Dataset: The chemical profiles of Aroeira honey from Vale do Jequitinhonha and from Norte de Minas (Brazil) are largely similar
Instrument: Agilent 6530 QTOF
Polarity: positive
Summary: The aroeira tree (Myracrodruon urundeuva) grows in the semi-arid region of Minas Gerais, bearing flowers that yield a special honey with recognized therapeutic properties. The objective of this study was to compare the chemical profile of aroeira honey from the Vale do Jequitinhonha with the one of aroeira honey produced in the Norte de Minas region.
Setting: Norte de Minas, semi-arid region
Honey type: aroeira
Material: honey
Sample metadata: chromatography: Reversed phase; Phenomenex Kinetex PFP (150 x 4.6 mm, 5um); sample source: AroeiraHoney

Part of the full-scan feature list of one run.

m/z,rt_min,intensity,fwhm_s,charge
216.124,6.20,8.8e2,5,-
219.047,6.20,8.5e2,5,-
107.049,6.21,1.1e3,6,-
135.044,6.22,1.8e3,36,-
382.148,6.22,1.7e3,8,-
141.959,6.22,1.4e3,27,-
109.101,6.22,1.3e3,10,-
166.086,6.23,1.1e3,9,-
194.118,6.23,3.0e3,23,-
351.118,6.23,1.5e3,5,-
441.297,6.23,8.6e2,13,-
141.003,6.24,2.0e3,18,-
274.107,6.24,1.8e3,6,-
351.123,6.24,1.7e3,5,-
167.035,6.24,1.2e3,11,-
244.097,6.24,1.2e3,5,-
120.907,6.24,1.2e3,7,-
338.342,6.24,9.2e2,6,-
246.111,6.25,1.9e3,6,-
232.098,6.26,1.3e3,5,-
127.072,6.26,1.2e3,7,-
122.966,6.26,1.2e3,4,-
265.126,6.26,9.5e2,6,-
149.059,6.27,1.6e3,7,-
161.061,6.27,1.4e3,9,-
136.075,6.27,1.3e3,11,-
105.070,6.27,9.1e2,7,-
146.094,6.27,8.5e2,12,-
130.065,6.28,3.3e3,4,-
279.160,6.28,1.5e3,2,-
309.124,6.28,1.3e3,4,-
248.149,6.28,8.7e2,4,-
132.081,6.28,2.5e3,4,-
143.072,6.28,2.0e3,3,-
102.945,6.28,8.5e2,12,-
301.190,6.29,1.1e3,9,-
142.066,6.29,9.8e2,3,-
303.145,6.29,9.1e2,10,-
323.126,6.31,1.6e3,6,-
180.975,6.31,8.8e2,12,-
154.975,6.33,1.0e3,4,-
152.059,6.33,9.7e2,6,-
339.156,6.34,1.1e3,3,-
126.967,6.34,1.1e3,12,-
126.947,6.34,9.3e2,10,-
141.959,6.35,1.3e3,15,-
232.096,6.36,9.1e2,3,-
409.196,6.37,2.6e3,5,1
177.162,6.39,8.7e2,7,-
105.035,6.39,1.4e3,9,-
175.117,6.39,8.9e2,4,-
114.066,6.39,8.6e2,6,-
140.957,6.40,1.6e3,23,-
315.155,6.40,1.2e3,8,-
154.974,6.40,1.0e3,7,-
167.033,6.40,8.8e2,5,-
174.989,6.41,9.1e2,10,-
235.169,6.42,9.9e2,5,-
119.049,6.43,9.8e2,19,-
329.172,6.44,1.5e3,3,-
141.957,6.44,9.7e2,15,-
123.080,6.45,9.7e2,4,-
303.145,6.45,9.0e2,9,-
122.968,6.45,1.6e3,25,-
122.096,6.46,2.9e3,23,-
234.149,6.46,1.3e3,14,-
223.062,6.46,8.9e2,8,-
136.076,6.48,1.1e3,8,-
162.130,6.49,1.5e3,37,-
124.039,6.49,9.6e2,14,-
255.267,6.49,8.5e2,3,-
652.244,6.50,3.0e3,6,-
193.930,6.50,1.3e3,12,-
126.951,6.50,9.5e2,5,-
129.101,6.50,1.3e3,2,-
274.108,6.51,1.6e3,10,-
218.079,6.51,1.2e3,3,-
412.091,6.51,1.1e3,11,-
174.091,6.51,9.6e2,16,-
162.091,6.52,2.8e3,14,-
297.242,6.52,1.3e3,8,-
653.247,6.52,1.1e3,5,-
309.128,6.52,9.7e2,5,-
179.071,6.52,9.0e2,9,-
402.062,6.53,1.7e3,7,-
219.048,6.53,1.1e3,9,-
244.100,6.53,8.7e2,3,-
127.039,6.54,2.0e3,11,-
178.122,6.54,1.5e3,17,-
293.176,6.54,1.3e3,10,-
715.200,6.54,9.3e2,5,-
180.974,6.54,8.8e2,4,-
464.062,6.55,2.2e3,12,-
143.058,6.55,1.6e3,5,-
100.931,6.55,1.5e3,7,-
150.091,6.55,1.3e3,8,-
331.148,6.55,1.3e3,13,-
138.964,6.55,1.8e3,34,-
220.096,6.55,1.1e3,4,-
404.059,6.55,1.0e3,7,-
170.998,6.55,9.9e2,7,-
209.101,6.55,9.2e2,13,-
393.300,6.55,9.2e2,8,-
388.079,6.55,8.9e2,11,-
208.097,6.56,2.8e3,15,-
280.118,6.56,1.5e3,4,-
109.029,6.56,1.0e3,14,-
232.094,6.56,1.0e3,4,-
709.190,6.56,1.0e3,8,-
126.949,6.56,8.6e2,5,-
246.113,6.57,3.1e3,15,-
144.080,6.57,1.9e3,11,-
699.231,6.57,1.5e3,10,-
244.097,6.58,1.4e3,9,-
133.084,6.58,1.1e3,12,-
190.086,6.58,1.1e3,10,-
265.022,6.58,9.7e2,6,-
268.118,6.59,1.3e3,2,-
143.060,6.59,1.2e3,4,-
293.180,6.59,1.0e3,8,-
694.222,6.59,9.0e2,6,-
418.036,6.60,1.8e3,9,-
405.174,6.60,1.1e3,6,-
204.102,6.60,9.7e2,4,-
501.158,6.61,1.7e3,6,-
382.059,6.61,1.4e3,9,-
515.189,6.61,1.3e3,5,-
314.099,6.61,1.3e3,7,-
220.100,6.61,1.2e3,3,-
553.149,6.61,1.1e3,6,-
373.106,6.61,9.9e2,8,-
104.107,6.61,9.9e2,13,-
528.145,6.61,2.9e3,6,-
276.055,6.61,1.6e3,13,-
387.161,6.61,1.3e3,4,-
332.111,6.62,3.0e3,7,-
255.981,6.62,2.3e3,3,-
693.218,6.62,2.2e3,9,-
520.207,6.62,1.9e3,4,-
544.111,6.62,1.8e3,4,-
518.214,6.62,1.6e3,3,-
167.034,6.62,1.4e3,11,-
101.038,6.62,1.3e3,5,-
279.161,6.62,1.3e3,5,-
572.139,6.62,1.2e3,3,-
333.112,6.62,1.1e3,7,-
731.171,6.62,1.1e3,9,-
539.160,6.62,1.0e3,4,-
264.575,6.62,9.6e2,8,-
234.060,6.62,9.5e2,2,-
286.033,6.62,9.0e2,4,-
397.112,6.62,8.9e2,3,-
517.181,6.62,8.6e2,4,-
188.069,6.63,3.2e3,5,-
255.984,6.63,2.6e3,3,-
250.037,6.63,1.6e3,3,-
264.053,6.63,1.5e3,8,-
407.068,6.63,1.1e3,3,-
542.184,6.63,9.7e2,3,-
126.967,6.63,8.8e2,7,-
112.039,6.63,8.7e2,16,-
365.106,6.64,3.5e3,7,-
302.009,6.64,2.7e3,5,-
391.096,6.64,1.8e3,5,-
250.041,6.64,1.6e3,4,-
317.983,6.64,1.1e3,4,-
108.080,6.64,9.1e2,14,-
331.141,6.64,9.0e2,6,-
228.103,6.64,8.5e2,10,-
299.115,6.65,1.6e3,5,1
117.057,6.65,1.4e3,7,-
266.131,6.65,9.2e2,6,-
339.107,6.66,1.5e3,8,-
143.059,6.66,1.1e3,9,-
454.172,6.66,9.6e2,10,-
419.315,6.66,9.1e2,17,-
279.159,6.67,1.5e3,12,-
402.064,6.68,9.6e2,3,-
156.078,6.68,8.8e2,7,-
321.141,6.69,1.8e3,3,-
186.151,6.70,1.8e3,4,-
112.955,6.70,1.6e3,8,-
154.975,6.70,9.3e2,5,-
175.919,6.71,1.3e3,14,-
233.137,6.71,1.1e3,8,-
121.029,6.72,2.6e3,41,-
202.106,6.72,1.4e3,4,-
230.171,6.72,1.1e3,4,-
242.101,6.73,2.5e3,4,1
207.032,6.73,9.7e2,19,-
184.098,6.73,9.0e2,4,-
220.118,6.74,2.3e3,3,-
441.800,6.74,1.2e3,26,-
140.952,6.74,9.9e2,4,-
313.176,6.74,8.5e2,4,-
309.125,6.75,8.8e2,11,-
174.990,6.76,1.3e3,4,-
265.023,6.76,1.1e3,18,-
303.149,6.76,1.0e3,3,-
279.156,6.76,8.6e2,5,-
351.081,6.76,8.5e2,4,-
393.296,6.77,1.3e3,16,-
124.965,6.77,1.2e3,9,-
244.941,6.77,1.8e3,15,-
382.148,6.77,1.2e3,12,-
190.086,6.77,8.7e2,8,-
132.102,6.78,1.2e3,10,-
391.279,6.78,1.1e3,4,-
353.304,6.79,8.6e2,7,-
153.138,6.80,1.1e3,11,-
315.157,6.81,1.3e3,15,-
120.908,6.81,1.1e3,18,-
161.065,6.82,2.5e3,9,-
365.112,6.82,9.8e2,4,-
154.975,6.82,9.5e2,5,-
106.972,6.82,8.5e2,10,-
230.129,6.83,1.9e3,4,-
230.176,6.83,1.0e3,12,-
274.119,6.84,1.4e3,4,-
231.083,6.84,9.1e2,10,-
162.131,6.86,1.3e3,9,-
191.120,6.87,1.0e3,4,-
144.100,6.88,1.1e3,11,-
221.092,6.88,2.6e3,7,-
393.301,6.88,9.9e2,4,-
282.130,6.88,8.6e2,7,-
298.128,6.89,2.8e3,5,-
120.046,6.89,1.5e3,5,-
105.034,6.89,1.5e3,13,-
262.108,6.89,1.1e3,7,-
142.949,6.89,8.9e2,14,-
266.139,6.90,2.2e3,5,-
188.072,6.90,1.8e3,4,-
391.284,6.90,1.6e3,27,-
205.097,6.90,1.5e3,3,-
389.135,6.90,1.3e3,3,-
123.117,6.90,1.2e3,12,-
247.111,6.90,1.2e3,5,-
237.085,6.90,1.2e3,4,-
234.112,6.90,1.2e3,5,-
179.069,6.90,9.5e2,10,-
146.060,6.91,2.8e3,9,-
118.065,6.91,1.4e3,4,-
107.048,6.91,1.1e3,9,-
148.040,6.91,8.8e2,5,-
174.054,6.92,1.6e3,4,-
192.066,6.92,1.6e3,4,-
174.146,6.92,1.3e3,3,-
313.123,6.92,1.2e3,3,-
160.076,6.93,2.2e3,4,-
158.060,6.93,2.8e3,13,1
207.034,6.93,1.3e3,5,-
129.104,6.93,1.1e3,5,-
134.893,6.94,1.5e3,20,-
201.126,6.94,1.0e3,4,-
162.129,6.94,9.8e2,4,-
140.956,6.95,1.5e3,22,-
245.078,6.95,9.5e2,3,-
543.183,6.96,2.5e3,3,1
127.075,6.96,1.3e3,5,-
313.125,6.96,1.1e3,4,-
243.941,6.96,8.9e2,18,-
414.270,6.96,8.9e2,14,-
204.059,6.96,8.5e2,5,-
363.119,6.97,1.2e3,4,-
261.042,6.97,1.1e3,6,-
382.145,6.98,1.4e3,7,-
255.269,6.98,1.2e3,19,-
176.090,6.98,8.9e2,13,-
351.078,6.99,1.0e3,6,-
109.029,6.99,1.0e3,12,-
153.139,6.99,1.7e3,11,-
339.157,6.99,8.9e2,7,-
175.918,7.00,1.1e3,6,-
529.150,7.00,9.7e2,4,-
152.980,7.01,1.6e3,43,-
161.060,7.01,1.5e3,7,-
166.959,7.02,1.5e3,21,-
216.123,7.02,1.3e3,7,-
221.093,7.03,2.6e3,6,-
193.930,7.04,1.7e3,33,-
132.102,7.04,1.1e3,24,-
157.076,7.04,9.9e2,9,-
351.083,7.04,8.5e2,5,-
116.931,7.05,1.4e3,9,-
236.150,7.05,9.2e2,6,-
206.117,7.05,8.6e2,5,-
123.115,7.06,1.4e3,3,-
140.955,7.06,1.3e3,13,-
231.088,7.06,1.2e3,4,-
315.156,7.06,1.2e3,7,-
419.313,7.06,8.5e2,5,-
161.059,7.07,1.3e3,9,-
223.062,7.07,9.5e2,6,-
126.967,7.08,1.2e3,20,-
108.079,7.08,1.1e3,9,-
141.001,7.08,1.0e3,5,-
123.100,7.09,1.6e3,10,-
289.155,7.09,1.4e3,5,-
317.112,7.09,8.9e2,8,-
122.054,7.09,1.3e3,27,-
265.022,7.09,1.0e3,5,-
383.149,7.09,9.0e2,13,-
162.132,7.10,1.2e3,4,-
116.934,7.10,1.1e3,4,-
382.150,7.11,1.4e3,22,-
303.149,7.11,1.1e3,9,-
126.950,7.11,9.9e2,16,-
134.944,7.11,9.1e2,8,-
105.036,7.12,1.1e3,9,-
107.050,7.13,1.3e3,6,-
501.156,7.13,1.2e3,3,-
309.122,7.13,9.6e2,11,-
102.944,7.13,8.8e2,14,-
103.054,7.14,1.5e3,6,-
311.136,7.14,1.2e3,7,-
313.120,7.14,1.2e3,6,-
309.098,7.14,1.1e3,3,-
121.083,7.14,1.1e3,5,-
179.090,7.14,1.0e3,6,-
236.147,7.14,8.8e2,6,-
178.121,7.14,8.5e2,12,-
124.961,7.15,1.3e3,8,-
414.269,7.15,1.2e3,14,-
529.152,7.15,1.1e3,4,-
243.122,7.15,9.3e2,5,-
145.075,7.16,1.5e3,2,-
137.059,7.16,1.0e3,5,-
231.083,7.16,9.7e2,7,-
144.081,7.16,9.4e2,11,-
201.126,7.16,9.1e2,7,-
276.123,7.17,3.2e3,4,-
371.120,7.17,8.6e2,4,-
194.118,7.18,1.4e3,26,-
267.143,7.19,1.9e3,17,-
116.931,7.19,1.6e3,12,-
109.029,7.19,9.5e2,7,-
187.152,7.19,9.5e2,15,-
353.299,7.19,8.8e2,4,-
167.033,7.19,8.5e2,11,-
149.060,7.20,1.6e3,10,-
345.109,7.20,8.8e2,5,-
140.960,7.21,1.2e3,7,-
175.921,7.21,1.0e3,14,-
389.178,7.21,9.0e2,6,-
123.081,7.22,1.0e3,5,-
207.034,7.22,9.4e2,12,-
223.100,7.22,9.4e2,3,-
141.000,7.23,1.1e3,7,-
173.107,7.24,1.8e3,7,-
114.066,7.24,1.0e3,16,-
231.084,7.24,1.0e3,5,-
119.086,7.24,9.4e2,6,-
441.298,7.25,9.9e2,22,-
201.122,7.25,9.8e2,4,-
351.081,7.25,8.9e2,10,-
144.100,7.25,8.6e2,5,-
328.135,7.26,1.1e3,13,-
236.152,7.26,9.2e2,3,-
216.979,7.26,9.1e2,5,-
133.053,7.26,1.7e3,5,-
289.097,7.26,9.6e2,4,-
315.158,7.27,1.5e3,15,-
166.087,7.27,8.8e2,9,-
124.897,7.27,8.6e2,10,-
123.117,7.28,1.6e3,10,-
143.061,7.28,8.5e2,11,-
140.955,7.29,1.2e3,3,-
492.147,7.30,9.5e2,3,-
277.122,7.31,8.7e2,3,-
160.076,7.31,1.8e3,6,-
192.103,7.31,1.1e3,6,-
255.267,7.31,1.0e3,5,-
191.119,7.31,9.8e2,3,-
216.120,7.31,9.7e2,7,-
137.062,7.32,1.4e3,5,-
393.299,7.32,1.4e3,27,-
309.124,7.32,1.2e3,7,-
105.034,7.32,1.1e3,8,-
117.058,7.33,3.5e3,5,-
111.060,7.33,2.8e3,5,-
315.154,7.33,9.6e2,3,-
222.024,7.34,1.5e3,5,-
142.087,7.34,1.5e3,5,-
129.046,7.34,1.0e3,4,-
123.060,7.35,2.4e3,6,-
103.054,7.35,1.8e3,4,-
123.097,7.35,1.4e3,4,-
228.041,7.35,1.3e3,4,-
179.070,7.35,8.6e2,9,-
144.103,7.36,1.1e3,6,-
313.120,7.36,9.3e2,12,-
136.061,7.36,9.0e2,13,-
509.177,7.37,1.5e3,5,-
128.144,7.38,3.2e3,11,-
162.115,7.38,9.3e2,3,-
216.978,7.40,1.1e3,21,-
334.142,7.40,1.0e3,5,-
258.170,7.41,1.9e3,12,-
245.080,7.41,1.3e3,10,-
